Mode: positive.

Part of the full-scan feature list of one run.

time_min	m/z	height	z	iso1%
3.84	207.069	3.7e1	-	-
3.84	139.025	1.3e1	-	-
3.85	635.086	7.9e1	-	-
3.85	407.169	3.1e1	-	-
3.85	733.060	1.2e1	-	-
3.86	619.123	3.8e1	-	-
3.87	1199.313	4.1e1	-	-
3.92	666.099	6.7e1	-	-
3.92	636.132	1.3e1	-	-
3.93	209.159	4.8e1	-	-
3.93	659.171	2.0e1	-	-
3.96	758.219	2.3e1	-	-
3.97	787.206	2.9e1	-	-
3.98	139.024	1.0e1	-	-
3.99	111.023	6.9e1	-	-
3.99	113.965	3.9e1	-	-
3.99	110.023	2.2e1	-	-
4.00	435.950	7.1e0	-	-
4.03	128.954	3.6e1	-	-
4.07	595.157	3.9e1	-	-
4.08	700.119	3.4e1	-	-
4.10	613.140	2.3e1	-	-
4.11	452.091	2.9e1	-	-
4.13	130.973	6.6e1	-	-
4.13	110.021	1.9e1	-	-
4.16	618.057	7.8e1	-	-
4.16	659.081	4.3e1	-	-
4.17	664.088	8.0e1	-	-
4.18	581.162	2.8e1	-	-
4.20	159.109	4.5e1	-	-
4.21	156.991	8.1e0	-	-
4.25	111.023	6.6e1	-	-
4.25	182.993	1.7e1	-	-
4.25	102.016	1.4e1	-	-
4.27	112.018	1.6e1	-	-
4.28	433.120	7.5e1	-	-
4.28	156.965	1.6e1	-	-
4.29	619.135	8.5e1	-	-
4.29	690.113	2.9e1	-	-
4.30	650.087	7.9e1	-	-
4.30	610.301	1.0e1	-	-
4.30	692.129	1.5e1	-	-
4.32	186.961	4.9e1	-	-
4.35	139.027	1.7e1	-	-
4.35	567.236	1.2e1	-	-
4.35	117.939	7.1e0	-	-
4.36	112.019	2.2e1	-	-
4.39	202.085	3.9e1	-	-
4.40	105.029	3.8e1	-	-
4.40	773.175	1.7e1	-	-
4.42	1272.312	7.5e1	-	-
4.42	788.878	1.5e1	-	-
4.43	649.174	6.4e1	-	-
4.44	629.920	1.7e1	-	-
4.48	102.009	1.1e1	-	-
4.51	141.964	5.7e1	-	-
4.51	171.997	2.2e1	-	-
4.52	102.029	1.6e1	-	-
4.52	158.007	3.0e1	-	-
4.53	100.506	9.1e0	-	-
4.54	716.161	5.1e1	-	-
4.54	110.024	2.6e1	-	-
4.54	101.039	8.4e0	-	-
4.58	113.964	5.3e1	-	-
4.58	157.024	9.1e0	-	-
4.59	111.021	6.8e1	-	-
4.59	110.021	2.7e1	-	-
4.61	236.943	1.3e1	-	-
4.63	158.001	2.7e1	-	-
4.63	786.352	1.2e1	-	-
4.65	186.959	5.6e1	-	-
4.67	610.201	1.4e1	-	-
4.70	331.157	7.2e1	-	-
4.70	559.173	7.1e0	-	-
4.72	626.188	1.5e1	-	-
4.72	143.979	8.2e0	-	-
4.73	587.212	4.1e0	-	-
4.74	128.951	2.9e1	-	-
4.74	102.010	5.4e0	-	-
4.74	100.510	1.6e1	-	-
4.74	143.959	1.1e1	-	-
4.75	113.968	3.3e1	-	-
4.75	110.018	3.2e1	-	-
4.75	156.969	2.0e1	-	-
4.76	102.026	1.5e1	-	-
4.79	171.999	2.0e1	-	-
4.79	143.954	1.1e1	-	-
4.81	111.021	8.0e1	-	-
4.81	141.965	5.2e1	-	-
4.82	128.956	3.0e1	-	-
4.84	100.515	1.2e1	-	-
4.85	854.142	5.8e1	-	-
4.85	428.069	5.7e1	-	-
4.85	855.151	7.5e1	-	-
4.85	111.521	6.2e0	-	-
4.87	827.128	5.2e1	-	-
4.87	113.968	2.9e1	-	-
4.87	147.064	1.8e1	-	-
4.89	177.060	3.4e1	-	-
4.91	111.023	7.8e1	-	-
